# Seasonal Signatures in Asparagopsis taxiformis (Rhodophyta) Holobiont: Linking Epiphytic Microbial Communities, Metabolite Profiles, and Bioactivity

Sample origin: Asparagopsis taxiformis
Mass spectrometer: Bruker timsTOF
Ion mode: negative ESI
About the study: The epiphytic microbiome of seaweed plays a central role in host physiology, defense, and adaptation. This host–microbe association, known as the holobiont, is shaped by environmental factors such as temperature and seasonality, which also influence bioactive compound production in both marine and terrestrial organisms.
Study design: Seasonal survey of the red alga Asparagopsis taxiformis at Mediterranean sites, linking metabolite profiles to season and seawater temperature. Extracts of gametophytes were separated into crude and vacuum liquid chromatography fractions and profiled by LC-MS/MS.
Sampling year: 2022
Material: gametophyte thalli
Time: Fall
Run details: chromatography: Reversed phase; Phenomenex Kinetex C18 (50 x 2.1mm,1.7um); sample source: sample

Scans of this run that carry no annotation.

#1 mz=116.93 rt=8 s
S (over 30%)	100.93, 116.93

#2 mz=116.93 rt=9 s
S (over 30%)	100.93, 116.93

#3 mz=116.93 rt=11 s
S (over 30%)	116.93

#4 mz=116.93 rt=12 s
S (over 30%)	116.93

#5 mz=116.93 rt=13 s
S (over 30%)	116.93

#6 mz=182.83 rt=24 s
S (over 30%)	100.93, 182.83

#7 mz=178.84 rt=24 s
S (over 30%)	178.84

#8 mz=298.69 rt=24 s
S (over 30%)	174.99, 298.69

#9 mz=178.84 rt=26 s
S (over 30%)	178.84

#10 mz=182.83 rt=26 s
S (over 30%)	182.83
M (5 to 30%)	181.84

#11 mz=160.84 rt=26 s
S (over 30%)	158.84, 160.84

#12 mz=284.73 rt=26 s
S (over 30%)	180.83, 182.83
M (5 to 30%)	184.82

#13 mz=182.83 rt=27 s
S (over 30%)	182.83
W (up to 5%)	100.93, 101.06, 182.71, 182.78, 182.80

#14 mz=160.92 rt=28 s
S (over 30%)	160.84

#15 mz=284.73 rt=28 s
S (over 30%)	180.83, 182.83
M (5 to 30%)	184.82
W (up to 5%)	284.74

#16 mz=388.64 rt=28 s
S (over 30%)	180.83, 182.83, 184.82
M (5 to 30%)	141.02, 142.02, 170.85, 288.73
W (up to 5%)	126.90, 153.80, 172.84, 216.83

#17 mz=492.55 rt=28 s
S (over 30%)	182.82, 184.82
M (5 to 30%)	162.92, 180.83, 284.73, 286.73
W (up to 5%)	288.73

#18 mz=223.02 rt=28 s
S (over 30%)	141.02, 204.90
M (5 to 30%)	182.83

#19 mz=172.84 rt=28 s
S (over 30%)	128.89, 172.84

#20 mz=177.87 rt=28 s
S (over 30%)	123.21

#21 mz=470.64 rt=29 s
S (over 30%)	180.83, 182.83, 184.82
M (5 to 30%)	141.02, 163.90, 172.84, 218.83, 230.81, 286.73, 324.74
W (up to 5%)	174.84, 202.90, 216.83, 264.73, 264.82, 265.80, 284.73, 332.71

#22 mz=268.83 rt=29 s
S (over 30%)	126.91, 165.90, 182.82, 184.82

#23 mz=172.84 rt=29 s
S (over 30%)	128.89, 172.84
W (up to 5%)	125.99, 127.90

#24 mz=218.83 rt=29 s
S (over 30%)	174.84
M (5 to 30%)	126.90
W (up to 5%)	172.84, 173.85

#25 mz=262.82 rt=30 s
S (over 30%)	126.91, 218.83
M (5 to 30%)	220.83

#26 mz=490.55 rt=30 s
S (over 30%)	180.83, 182.83, 184.82
M (5 to 30%)	160.92, 162.92, 170.85, 282.74, 284.73, 286.73
W (up to 5%)	141.02, 163.90, 191.90, 216.83, 386.64

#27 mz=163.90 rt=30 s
S (over 30%)	118.91

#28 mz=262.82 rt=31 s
S (over 30%)	126.91, 218.83
M (5 to 30%)	220.83

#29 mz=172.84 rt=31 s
S (over 30%)	128.89, 172.84
M (5 to 30%)	128.86
W (up to 5%)	105.27, 129.24, 130.89, 172.81

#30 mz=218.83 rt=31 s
S (over 30%)	174.84
M (5 to 30%)	126.90
W (up to 5%)	172.84, 173.85, 218.83
